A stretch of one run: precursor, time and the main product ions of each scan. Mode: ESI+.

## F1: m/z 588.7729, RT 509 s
(115.1093,230)
(117.0889,133)
(175.1320,180)
(214.1543,195)
(231.1952,312)
(244.1804,133)
(330.2388,139)
(579.7648,139)
(580.4278,245)
(580.7639,486)
(581.0916,265)
(581.4255,168)
(582.0795,245)
(582.4102,183)
(586.0976,999)
(586.4365,855)
(586.7681,801)
(587.1032,304)

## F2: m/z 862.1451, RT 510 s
(115.1114,364)
(117.0907,293)
(159.1350,146)
(173.1525,918)
(175.1313,256)
(231.1958,332)
(233.1725,295)
(269.7196,161)
(289.2361,312)
(291.2159,168)
(298.7416,145)
(328.2631,104)
(347.2756,164)
(356.7797,154)
(415.3205,108)
(859.1447,704)
(859.6420,999)
(860.1439,690)

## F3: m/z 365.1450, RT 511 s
(141.1164,358)
(243.0983,999)
(336.8951,284)

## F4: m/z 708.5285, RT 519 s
(175.1311,255)
(231.1953,137)
(233.1753,208)
(251.0464,201)
(272.7016,108)
(311.2207,108)
(327.0792,284)
(347.2905,119)
(365.1350,158)
(383.1403,377)
(384.1456,147)
(439.2044,762)
(495.2687,255)
(496.2662,180)
(663.4506,999)
(664.4561,356)
(666.4695,119)
(706.1534,226)

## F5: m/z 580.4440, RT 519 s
(115.1120,528)
(117.0906,458)
(173.1520,999)
(174.1552,285)
(231.1965,454)
(233.1751,495)
(269.7182,537)
(289.2343,264)
(298.7401,467)
(301.2205,227)
(330.2387,260)
(359.2526,248)
(414.8207,248)
(521.4056,256)
(569.4331,272)
(577.9474,475)
(578.4878,231)
(578.7736,644)

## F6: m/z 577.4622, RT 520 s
(115.1104,548)
(117.0907,658)
(173.1520,999)
(174.1553,244)
(185.1329,225)
(231.1945,318)
(233.1724,520)
(234.1795,341)
(243.1720,331)
(269.7183,562)
(298.7404,267)
(299.2438,377)
(301.9013,225)
(327.7632,267)
(405.3194,382)
(568.9347,580)
(569.4330,313)
(571.4120,414)

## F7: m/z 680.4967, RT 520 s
(166.1292,106)
(173.1569,106)
(175.1313,178)
(251.0471,110)
(301.7126,106)
(327.0771,373)
(328.0764,123)
(365.1367,144)
(383.1430,664)
(384.1436,106)
(439.2031,681)
(440.2049,144)
(495.2623,332)
(496.2671,154)
(607.3832,322)
(663.4543,999)
(664.4545,544)
(665.4575,192)

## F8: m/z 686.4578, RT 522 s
(115.1106,477)
(117.0877,727)
(173.1554,477)
(175.1332,999)
(215.1645,500)
(233.1723,886)
(235.1838,568)
(243.1749,590)
(273.1989,659)
(283.7071,681)
(309.2736,817)
(467.3345,545)
(520.8908,500)
(523.3667,500)
(579.9294,477)
(609.3898,568)
(665.4603,636)
(684.5396,568)

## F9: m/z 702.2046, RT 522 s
(115.1122,218)
(117.0922,340)
(173.1517,430)
(175.1306,122)
(233.1722,132)
(269.7202,273)
(289.2364,119)
(291.2168,109)
(349.2600,112)
(694.8476,141)
(695.1884,347)
(695.5222,247)
(696.5081,193)
(696.8400,167)
(697.1683,157)
(700.4422,161)
(700.5328,999)
(700.6053,138)

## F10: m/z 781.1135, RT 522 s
(115.1099,678)
(116.0814,695)
(118.0955,428)
(118.1236,410)
(173.1507,999)
(231.1927,732)
(283.2284,428)
(437.3672,446)
(452.3240,464)
(603.4071,446)
(717.4044,410)
(772.6105,446)
(777.9395,553)
(778.5147,500)
(778.5872,607)
(779.2356,695)
(779.4654,785)
(779.5820,714)

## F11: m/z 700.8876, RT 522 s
(115.1108,298)
(117.0909,757)
(173.1546,999)
(175.1312,338)
(231.1967,572)
(232.1868,322)
(233.1748,749)
(255.1558,258)
(291.2154,411)
(310.2731,314)
(446.3242,298)
(694.8529,935)
(695.1888,693)
(695.5246,467)
(695.8403,258)
(696.5048,282)
(696.8423,387)
(697.1646,500)

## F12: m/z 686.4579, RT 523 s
(117.0897,822)
(157.1018,355)
(159.1368,790)
(173.1504,467)
(175.1318,371)
(233.1748,532)
(241.2102,338)
(252.0405,338)
(270.7025,338)
(274.8332,338)
(295.2678,757)
(309.2889,999)
(385.1467,451)
(407.3027,403)
(442.9022,371)
(665.4549,532)
(666.4640,451)
(684.6354,403)

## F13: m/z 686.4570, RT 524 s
(115.1109,525)
(117.0909,513)
(145.1215,282)
(175.1331,410)
(185.1376,295)
(204.1487,333)
(233.1751,500)
(242.1869,307)
(309.2795,999)
(384.1455,307)
(436.9101,333)
(453.8392,320)
(601.5676,320)
(645.4361,295)
(665.4590,295)
(666.4679,397)
(683.6685,320)
(684.7115,320)

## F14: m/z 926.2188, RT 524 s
(115.1105,92)
(117.0893,38)
(173.1526,195)
(175.1256,46)
(231.1908,34)
(304.9742,34)
(368.8672,38)
(540.4069,38)
(543.4096,34)
(576.5449,36)
(588.5122,34)
(708.5181,36)
(789.9919,71)
(913.1657,34)
(922.0105,999)
(922.4055,46)
(923.0153,584)
(924.0244,152)

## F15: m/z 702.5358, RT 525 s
(115.1118,113)
(117.0919,157)
(173.1522,293)
(175.1289,103)
(243.1717,77)
(270.2153,73)
(289.2381,138)
(309.2774,94)
(355.0653,83)
(694.8600,180)
(695.1925,141)
(695.5288,177)
(696.1930,71)
(696.5088,144)
(697.1709,82)
(700.5339,899)
(700.7734,92)
(700.8680,999)

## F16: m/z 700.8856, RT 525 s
(115.1115,827)
(173.1516,999)
(174.1574,397)
(175.1324,451)
(214.1553,526)
(231.1949,559)
(233.1736,924)
(234.1757,397)
(309.2711,688)
(447.2957,441)
(694.8618,613)
(695.1935,870)
(695.5215,483)
(695.8564,451)
(696.5031,677)
(697.1818,570)
(697.5056,441)
(697.8367,441)

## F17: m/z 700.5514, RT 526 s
(115.1114,333)
(117.0902,542)
(118.0977,372)
(173.1533,999)
(175.1296,418)
(233.1758,480)
(269.7239,310)
(309.2833,318)
(357.2883,372)
(414.8263,341)
(429.2783,318)
(570.9160,341)
(679.4656,348)
(694.8488,433)
(695.1902,674)
(695.5267,697)
(697.1719,356)
(698.1704,318)

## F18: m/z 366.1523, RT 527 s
(109.0647,571)
(131.0046,476)
(135.0633,547)
(184.8887,476)
(243.1023,999)

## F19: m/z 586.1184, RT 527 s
(115.1112,357)
(117.0901,289)
(173.1530,931)
(214.1540,482)
(231.1952,420)
(233.1744,673)
(243.1762,389)
(269.7187,328)
(272.1955,332)
(298.7424,343)
(301.2172,443)
(578.7731,630)
(579.1078,802)
(579.4380,506)
(580.4227,999)
(580.7579,996)
(581.0952,619)
(584.4471,578)

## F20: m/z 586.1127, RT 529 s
(173.1517,622)
(214.1521,252)
(231.1930,244)
(233.1750,369)
(243.1725,321)
(269.7166,272)
(272.6962,254)
(298.7383,249)
(327.7604,264)
(578.7703,382)
(579.1104,861)
(579.4390,390)
(580.4218,999)
(580.7587,797)
(581.0947,585)
(581.4317,215)
(582.0792,227)
(584.4471,534)

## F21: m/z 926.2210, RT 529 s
(108.0870,46)
(115.1129,71)
(117.0896,189)
(149.1245,41)
(154.0616,43)
(173.1559,87)
(206.1335,41)
(217.1816,41)
(231.1954,79)
(233.1752,50)
(261.7079,43)
(347.2726,72)
(369.2645,54)
(789.9771,44)
(872.1030,54)
(922.0089,999)
(923.0089,596)
(924.0097,184)

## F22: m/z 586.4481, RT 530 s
(115.1111,236)
(117.0912,311)
(173.1524,435)
(231.1957,294)
(233.1730,243)
(243.1763,341)
(269.7167,330)
(272.1972,288)
(298.7404,342)
(578.7709,493)
(579.1085,449)
(579.4391,465)
(580.4274,999)
(580.7604,685)
(581.0919,547)
(582.0791,283)
(584.4484,849)
(584.7841,547)

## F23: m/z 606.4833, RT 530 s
(115.1085,552)
(173.1516,641)
(174.1653,328)
(243.1843,343)
(267.1586,417)
(269.2620,373)
(269.7222,373)
(283.2755,328)
(298.7396,343)
(311.2208,447)
(327.7473,328)
(371.2538,358)
(585.4344,358)
(597.9572,939)
(598.4526,999)
(598.9626,790)
(599.4776,343)
(600.9291,477)

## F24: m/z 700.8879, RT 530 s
(115.1100,420)
(117.0902,850)
(173.1530,999)
(175.1331,401)
(231.1904,411)
(232.2025,355)
(233.1752,504)
(289.2377,364)
(309.2763,588)
(322.9063,411)
(694.8568,532)
(695.1984,971)
(695.5262,514)
(696.8358,411)
(697.1777,672)
(697.4987,383)
(697.8372,373)
(698.5190,429)

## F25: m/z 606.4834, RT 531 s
(115.0696,143)
(115.1152,287)
(173.1531,471)
(231.1934,333)
(241.1970,143)
(255.2368,149)
(291.8962,132)
(299.2310,143)
(350.2542,132)
(369.2549,184)
(446.3272,132)
(540.0768,132)
(597.9576,999)
(598.4575,299)
(598.9515,304)
(600.0994,132)
(600.4336,253)
(603.8029,143)

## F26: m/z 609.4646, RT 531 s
(115.1082,294)
(173.1507,346)
(175.1339,204)
(231.1924,294)
(233.1722,218)
(269.7250,166)
(365.2828,151)
(388.7901,137)
(424.3571,137)
(589.7330,237)
(597.9559,374)
(598.4568,241)
(598.9457,227)
(600.4403,223)
(600.9250,189)
(606.4656,795)
(606.9672,999)
(607.4705,663)

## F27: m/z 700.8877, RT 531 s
(115.1134,381)
(117.0892,484)
(173.1518,999)
(175.1352,371)
(231.1937,577)
(233.1721,762)
(269.7123,453)
(309.2750,577)
(331.2080,330)
(607.3892,340)
(694.8509,906)
(695.1981,525)
(695.5203,340)
(695.8562,546)
(696.5019,587)
(697.1777,628)
(698.4858,381)
(698.9967,340)

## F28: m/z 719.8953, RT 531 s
(117.0901,547)
(159.1376,465)
(173.1523,999)
(231.1956,876)
(241.2071,424)
(270.7205,465)
(283.2620,698)
(291.2148,534)
(545.3739,424)
(679.4548,411)
(714.2053,575)
(714.5417,766)
(714.8637,958)
(715.2005,917)
(715.8610,452)
(716.1834,616)
(716.5228,534)
(717.4511,411)

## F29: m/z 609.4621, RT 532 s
(115.1108,130)
(117.0928,176)
(173.1536,273)
(231.1941,169)
(241.1946,130)
(270.2170,133)
(298.7358,143)
(463.3673,114)
(597.9575,397)
(598.4525,260)
(598.9514,182)
(599.9855,130)
(600.4259,156)
(601.4378,107)
(606.4663,879)
(606.5595,107)
(606.9705,999)
(607.4738,742)

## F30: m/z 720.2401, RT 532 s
(115.1122,416)
(117.0892,464)
(173.1537,783)
(175.1336,416)
(231.1965,480)
(233.1727,999)
(389.2594,400)
(438.9943,304)
(705.4880,456)
(714.2112,392)
(714.5378,407)
(715.8510,312)
(716.1900,352)
(716.5237,495)
(716.8503,328)
(717.1593,352)
(717.5149,368)
(718.6594,400)

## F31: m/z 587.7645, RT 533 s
(173.1525,479)
(175.1334,147)
(214.1535,147)
(231.1947,176)
(233.1741,242)
(243.1763,196)
(272.1948,222)
(272.6973,149)
(298.7399,163)
(578.7721,174)
(579.1054,245)
(579.4362,161)
(580.4252,835)
(580.7598,663)
(581.0952,372)
(581.4286,188)
(582.0790,154)
(586.0991,999)

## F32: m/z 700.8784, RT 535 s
(115.1100,537)
(117.0895,703)
(173.1533,999)
(175.1312,496)
(214.1555,289)
(231.1931,462)
(233.1734,668)
(269.7189,283)
(309.2781,489)
(310.2791,283)
(377.1804,269)
(694.8620,544)
(695.1898,524)
(695.5281,448)
(696.5072,289)
(696.8476,558)
(697.1801,372)
(697.8399,283)

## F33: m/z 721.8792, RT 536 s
(115.1120,129)
(117.0911,329)
(173.1529,236)
(175.1342,172)
(231.1945,122)
(233.1742,181)
(283.2623,81)
(385.8049,112)
(563.3780,81)
(576.5546,88)
(579.3794,110)
(651.8619,95)
(714.2090,86)
(714.5414,134)
(715.2042,160)
(716.1874,105)
(719.8809,706)
(720.2119,999)

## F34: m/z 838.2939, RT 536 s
(117.0919,518)
(215.1580,330)
(233.1745,999)
(273.1873,480)
(291.2169,396)
(311.3085,292)
(381.2543,292)
(447.2894,829)
(496.8324,368)
(505.3348,631)
(563.3693,358)
(583.9027,490)
(737.5060,669)
(795.5427,358)
(832.2674,330)
(834.6747,509)
(835.6077,311)
(836.6207,801)

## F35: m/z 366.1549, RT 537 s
(115.0646,511)
(135.1142,422)
(141.1068,466)
(217.0878,466)
(243.0975,999)
(312.2739,422)
(348.1613,444)

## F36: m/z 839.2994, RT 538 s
(115.0720,262)
(117.0896,382)
(175.1328,606)
(186.1268,267)
(233.1724,780)
(407.2984,251)
(447.2966,355)
(525.8576,246)
(563.3762,355)
(621.4141,409)
(679.4542,317)
(681.4792,251)
(831.6295,257)
(836.6255,999)
(836.9532,693)
(837.2919,977)
(837.6303,824)
(837.6767,371)

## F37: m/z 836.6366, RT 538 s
(117.0903,555)
(137.1065,259)
(175.1317,438)
(176.1386,228)
(231.1923,253)
(233.1757,487)
(291.2173,271)
(309.2778,358)
(467.3116,271)
(525.3390,247)
(563.3738,339)
(621.4242,345)
(831.5892,290)
(833.2568,284)
(833.6473,290)
(833.7230,401)
(834.6541,314)
(836.6299,999)

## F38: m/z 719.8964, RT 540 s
(115.1099,506)
(117.0906,999)
(159.1367,309)
(173.1506,991)
(175.1313,689)
(233.1748,675)
(269.7205,274)
(283.2666,281)
(291.2179,436)
(447.2870,288)
(621.4225,323)
(714.2065,436)
(714.5386,352)
(715.1968,746)
(715.5366,366)
(715.8634,457)
(716.5239,309)
(717.5189,513)

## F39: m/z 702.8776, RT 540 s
(115.1111,219)
(117.0908,211)
(173.1544,235)
(175.1352,86)
(231.1952,135)
(233.1734,188)
(269.7227,77)
(289.2354,67)
(309.2791,114)
(360.2782,85)
(694.8581,235)
(695.1982,146)
(696.5126,96)
(697.1779,86)
(700.5313,603)
(700.6369,171)
(700.8669,999)
(701.1999,703)

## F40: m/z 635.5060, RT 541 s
(117.0891,602)
(162.0620,369)
(173.1526,479)
(234.1850,328)
(261.2000,342)
(355.2678,424)
(371.2500,342)
(409.1889,369)
(447.2953,383)
(464.8411,397)
(554.3674,356)
(582.3262,369)
(617.4558,369)
(626.9769,999)
(629.4546,821)
(630.4465,369)
(630.5021,451)
(633.7233,411)

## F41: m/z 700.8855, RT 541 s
(115.1103,506)
(117.0908,604)
(173.1524,770)
(174.1532,381)
(175.1302,700)
(231.1938,728)
(233.1717,437)
(298.7444,368)
(309.2783,999)
(349.2539,381)
(694.8553,777)
(695.1938,721)
(695.5248,700)
(695.8568,319)
(696.5117,361)
(696.8371,569)
(697.1730,610)
(697.5063,500)

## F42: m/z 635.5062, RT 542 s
(115.1108,374)
(117.0910,317)
(173.1527,784)
(175.1331,261)
(233.1702,383)
(283.2688,252)
(368.2643,252)
(369.2263,280)
(496.3134,317)
(626.9737,999)
(627.4727,915)
(627.9754,374)
(629.2045,560)
(629.4512,308)
(630.9603,271)
(632.4380,271)
(633.2140,280)
(633.4589,261)

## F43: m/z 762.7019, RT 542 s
(117.0909,83)
(133.0973,106)
(173.1566,83)
(197.9779,95)
(208.9144,95)
(231.1917,83)
(242.1870,98)
(255.2343,220)
(283.2630,999)
(284.2625,352)
(309.2785,235)
(311.2931,95)
(331.2407,87)
(359.9449,91)
(504.3715,91)
(547.9462,95)
(608.4335,102)
(608.9339,95)

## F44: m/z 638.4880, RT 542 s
(115.1125,134)
(173.1532,201)
(175.1326,117)
(195.8103,87)
(355.2566,80)
(383.2591,80)
(429.2990,84)
(466.3383,80)
(529.3881,90)
(620.6338,134)
(626.9780,372)
(627.4708,168)
(627.9755,117)
(629.4461,117)
(629.9622,127)
(635.4863,426)
(635.9932,999)
(636.4904,503)

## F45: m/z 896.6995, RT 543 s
(107.0888,343)
(108.0849,343)
(117.0937,447)
(137.1053,343)
(173.1521,999)
(174.1518,373)
(185.1268,462)
(224.1720,358)
(231.1945,730)
(233.1754,715)
(249.2236,432)
(252.1952,358)
(312.2406,387)
(622.4122,596)
(656.4891,432)
(841.9399,358)
(894.6659,537)
(895.0125,745)

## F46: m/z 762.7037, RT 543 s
(173.1534,90)
(193.1458,90)
(243.1709,128)
(271.1574,98)
(272.6983,90)
(283.2615,999)
(284.2657,396)
(285.2691,117)
(286.2007,98)
(311.2969,117)
(341.2697,94)
(371.1158,98)
(377.2614,98)
(407.2968,98)
(465.3597,121)
(481.8786,94)
(753.9523,102)
(759.5473,94)

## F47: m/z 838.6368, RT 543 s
(117.0896,318)
(137.1084,195)
(157.1238,247)
(175.1315,191)
(186.1215,135)
(215.1637,127)
(233.1743,400)
(371.7442,146)
(438.2820,172)
(505.3351,296)
(612.9073,198)
(641.4419,138)
(679.4604,153)
(737.5054,236)
(795.5456,251)
(832.5888,142)
(836.6262,999)
(836.9586,999)

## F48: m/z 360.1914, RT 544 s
(105.0337,217)
(106.0351,54)
(107.9649,51)
(163.0755,999)
(164.0802,128)
(167.0016,71)
(192.9399,62)
(214.9605,74)
(229.0775,56)
(357.2454,56)

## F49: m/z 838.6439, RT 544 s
(117.0903,268)
(157.1220,189)
(166.1263,172)
(175.1316,340)
(233.1728,233)
(234.1759,178)
(331.2154,137)
(389.2483,158)
(447.2963,209)
(563.3751,141)
(621.4220,230)
(679.4510,182)
(737.4968,216)
(795.5492,151)
(830.9578,165)
(833.6076,141)
(836.6214,968)
(836.9601,999)

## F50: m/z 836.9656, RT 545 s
(115.0758,274)
(117.0887,325)
(175.1322,227)
(186.1255,156)
(233.1755,224)
(291.2167,176)
(310.2771,173)
(367.2703,163)
(409.2717,163)
(438.2888,230)
(447.2987,250)
(448.2921,142)
(505.3338,234)
(737.4973,230)
(830.9498,180)
(833.5896,159)
(834.7158,210)
(836.9577,999)

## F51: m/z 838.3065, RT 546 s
(115.0737,288)
(117.0918,999)
(137.1066,323)
(175.1315,626)
(227.2000,302)
(233.1737,611)
(380.2436,323)
(438.2884,309)
(447.2928,417)
(467.3021,316)
(505.3339,359)
(621.4239,539)
(680.4670,352)
(739.5286,295)
(795.5483,431)
(831.6209,381)
(831.9499,295)
(836.6216,956)

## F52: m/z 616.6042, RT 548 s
(115.0773,69)
(129.0910,75)
(131.0705,69)
(175.1309,111)
(214.1546,69)
(233.1793,93)
(269.2470,999)
(270.2480,193)
(283.2614,816)
(297.2814,69)
(311.2915,123)
(312.2926,99)
(313.3004,72)
(327.7579,69)
(389.3287,84)
(417.3487,69)
(599.5623,334)
(600.5618,156)

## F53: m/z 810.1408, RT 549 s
(97.1037,378)
(115.0752,348)
(115.1109,999)
(117.0893,817)
(159.1368,439)
(175.1276,363)
(222.0813,333)
(289.2342,514)
(371.2412,348)
(561.3932,605)
(632.9402,333)
(720.2455,333)
(807.5851,530)
(807.7275,802)
(808.1100,378)
(808.2927,726)
(808.5152,424)
(808.6151,984)

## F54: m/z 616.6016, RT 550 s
(115.1114,81)
(173.1488,91)
(231.1945,84)
(269.2460,999)
(269.7222,81)
(270.2477,360)
(283.2621,999)
(284.2633,397)
(285.2725,91)
(301.2392,81)
(311.2911,259)
(312.3002,98)
(313.3043,111)
(331.2404,77)
(363.3434,81)
(599.5612,209)
(600.5640,138)
(614.5612,104)

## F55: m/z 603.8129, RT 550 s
(117.0897,586)
(173.1511,517)
(175.1308,344)
(243.1727,327)
(298.7365,448)
(330.2460,370)
(359.2771,241)
(360.2765,250)
(523.3801,293)
(598.1165,740)
(598.4548,715)
(598.7838,353)
(599.1250,422)
(599.7744,999)
(600.1048,586)
(600.4283,525)
(600.7774,577)
(601.4598,310)

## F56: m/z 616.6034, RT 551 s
(117.0909,89)
(155.1789,62)
(234.1782,77)
(243.1764,65)
(255.2351,60)
(269.2468,999)
(270.2490,266)
(283.2617,957)
(284.2634,206)
(297.2797,109)
(298.2858,60)
(311.2939,271)
(347.2859,67)
(496.2286,67)
(599.5627,249)
(600.5605,104)
(606.9674,60)
(614.4531,67)

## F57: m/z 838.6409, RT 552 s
(115.0746,94)
(117.0903,220)
(166.1283,171)
(175.1316,267)
(186.1232,152)
(195.1490,169)
(233.1732,208)
(234.1767,105)
(291.2119,154)
(447.2890,171)
(448.2947,107)
(621.4207,137)
(679.4554,105)
(737.5046,163)
(795.5411,133)
(831.6287,126)
(836.6248,999)
(836.9572,839)

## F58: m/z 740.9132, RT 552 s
(117.0904,578)
(159.1417,391)
(173.1545,646)
(175.1326,466)
(181.1313,218)
(231.1961,586)
(233.1744,601)
(272.2025,203)
(309.2772,676)
(313.2018,218)
(407.2924,323)
(429.2778,218)
(720.7003,225)
(733.8779,308)
(737.6270,218)
(738.7726,278)
(739.1166,293)
(739.2281,999)

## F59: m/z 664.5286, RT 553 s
(115.0709,206)
(117.0884,446)
(173.1534,322)
(231.1936,281)
(233.1716,223)
(342.9133,206)
(345.2256,206)
(357.2829,215)
(525.3564,215)
(656.0034,289)
(656.5043,454)
(657.8061,231)
(661.5714,801)
(661.8433,330)
(662.1707,396)
(662.5003,462)
(662.5796,999)
(662.9772,264)

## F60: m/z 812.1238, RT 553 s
(115.1127,230)
(117.0908,214)
(118.0888,72)
(173.1524,416)
(185.1306,88)
(192.9386,72)
(233.1772,76)
(270.7091,85)
(311.2148,113)
(452.8571,76)
(725.1575,82)
(730.6711,91)
(802.1064,82)
(808.6208,117)
(809.1169,107)
(809.6124,983)
(810.1158,999)
(810.6121,703)

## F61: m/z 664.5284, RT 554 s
(115.1101,413)
(117.0903,771)
(173.1520,402)
(233.1744,456)
(255.1557,337)
(289.2322,304)
(447.2910,282)
(503.8710,304)
(522.8754,304)
(655.9903,804)
(656.4996,727)
(658.4785,424)
(658.7931,326)
(661.4984,456)
(661.5726,999)
(661.8376,608)
(662.1645,424)
(662.5786,467)

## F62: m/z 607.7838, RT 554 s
(115.1104,110)
(117.0894,110)
(173.1522,228)
(214.1563,101)
(233.1753,125)
(291.2150,139)
(356.7728,91)
(503.3581,95)
(598.7733,95)
(599.7719,348)
(600.1097,433)
(600.4378,207)
(601.4219,165)
(601.7474,122)
(604.4651,123)
(605.4455,999)
(605.7789,811)
(606.1140,435)

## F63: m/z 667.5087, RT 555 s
(117.0882,130)
(173.1504,257)
(174.1557,80)
(231.1947,87)
(233.1716,89)
(377.0410,60)
(612.4083,60)
(655.9965,293)
(656.4937,69)
(656.9963,127)
(658.4758,152)
(663.4567,63)
(664.1805,116)
(664.5075,999)
(665.0119,829)
(665.5123,407)
(665.9594,98)
(666.0082,221)

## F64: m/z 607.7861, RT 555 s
(117.0895,105)
(173.1519,191)
(214.1525,83)
(233.1726,126)
(330.2402,87)
(598.7878,117)
(599.7732,312)
(600.1062,313)
(600.4384,256)
(600.7786,160)
(601.4226,139)
(601.7509,81)
(602.4235,81)
(604.1332,89)
(604.4596,197)
(605.4475,740)
(605.7810,999)
(606.1164,544)

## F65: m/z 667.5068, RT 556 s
(117.0922,106)
(173.1524,175)
(231.1958,79)
(233.1730,59)
(269.7205,57)
(291.2187,68)
(298.7395,70)
(655.9940,222)
(656.4941,86)
(656.9988,78)
(658.4645,100)
(659.4709,62)
(664.5103,986)
(664.9215,60)
(665.0114,999)
(665.1382,90)
(665.5134,394)
(665.8187,68)

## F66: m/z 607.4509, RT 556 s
(173.1526,308)
(185.1318,162)
(214.1520,140)
(233.1725,143)
(269.7186,140)
(598.4587,214)
(599.7745,348)
(600.1068,363)
(600.4420,210)
(600.7712,121)
(601.4255,121)
(602.0900,128)
(603.8008,161)
(604.1302,259)
(604.4642,170)
(604.7999,204)
(605.4493,999)
(605.7810,740)

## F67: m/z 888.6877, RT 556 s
(115.1122,158)
(117.0887,408)
(163.1572,152)
(173.1535,999)
(175.1301,341)
(231.1937,445)
(233.1752,451)
(234.1759,152)
(269.7168,274)
(272.2028,164)
(279.7063,164)
(289.2376,457)
(291.2220,177)
(298.7395,262)
(309.2260,238)
(310.7159,164)
(356.7796,268)
(473.3713,183)

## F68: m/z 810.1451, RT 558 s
(115.1105,777)
(117.0918,422)
(159.1444,244)
(173.1530,999)
(175.1323,422)
(184.0679,433)
(231.1937,866)
(283.2590,333)
(308.2536,255)
(329.1272,233)
(337.0992,244)
(489.3221,244)
(563.3973,266)
(801.6101,289)
(807.1277,344)
(807.6027,378)
(808.5742,289)
(808.6327,544)

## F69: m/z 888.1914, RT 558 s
(115.1105,751)
(117.0924,360)
(173.1530,999)
(175.1320,285)
(231.1938,698)
(233.1714,360)
(269.7217,248)
(289.2328,894)
(291.2158,240)
(327.7602,323)
(336.7678,203)
(347.2812,360)
(356.7787,255)
(385.7970,300)
(463.3574,240)
(472.8762,270)
(587.4805,225)
(884.6780,248)

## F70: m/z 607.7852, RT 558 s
(115.1107,86)
(173.1527,120)
(231.1985,76)
(233.1732,129)
(272.1949,97)
(598.4460,111)
(598.7888,77)
(599.7724,245)
(600.1062,300)
(600.4422,144)
(600.7751,115)
(601.4247,107)
(601.7558,95)
(604.1288,82)
(604.4643,165)
(605.4468,641)
(605.7814,999)
(606.1174,436)

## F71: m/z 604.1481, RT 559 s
(117.0906,414)
(173.1519,461)
(214.1569,189)
(233.1728,321)
(243.1773,219)
(269.7191,255)
(298.7382,230)
(356.7839,268)
(598.1225,621)
(598.4518,570)
(598.7887,744)
(599.1244,247)
(599.7729,574)
(600.1085,999)
(600.4409,438)
(600.7773,200)
(601.4283,236)
(601.7571,164)

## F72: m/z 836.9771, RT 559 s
(117.0903,817)
(137.1042,300)
(157.1217,300)
(166.1262,288)
(175.1301,611)
(186.1229,294)
(195.1470,429)
(233.1725,999)
(291.2172,388)
(447.2903,376)
(467.3096,288)
(467.8103,370)
(505.3308,476)
(583.8922,411)
(795.5482,494)
(796.5500,300)
(831.6111,311)
(833.6551,323)

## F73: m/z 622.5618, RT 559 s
(173.1541,450)
(175.1305,436)
(233.1713,591)
(240.8522,338)
(267.1034,324)
(298.7327,310)
(330.7379,310)
(342.2437,324)
(359.7525,310)
(425.3600,352)
(602.3287,352)
(617.7968,999)
(618.1477,352)
(618.4673,366)
(619.5992,450)
(620.4514,380)
(620.5950,408)
(620.7604,324)

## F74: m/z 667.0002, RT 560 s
(116.1162,87)
(173.1530,217)
(175.1342,96)
(231.1937,79)
(243.1811,82)
(298.7417,104)
(356.7758,73)
(530.8895,73)
(535.7241,73)
(655.9943,127)
(656.5010,147)
(658.4813,124)
(659.4510,110)
(663.4818,85)
(663.8250,119)
(663.9705,76)
(664.5097,999)
(665.0114,844)

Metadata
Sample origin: Homo sapiens
Instrument: maXis
Study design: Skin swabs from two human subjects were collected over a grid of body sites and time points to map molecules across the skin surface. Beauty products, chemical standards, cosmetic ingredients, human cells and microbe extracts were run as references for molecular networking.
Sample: material: skin swab
Dataset: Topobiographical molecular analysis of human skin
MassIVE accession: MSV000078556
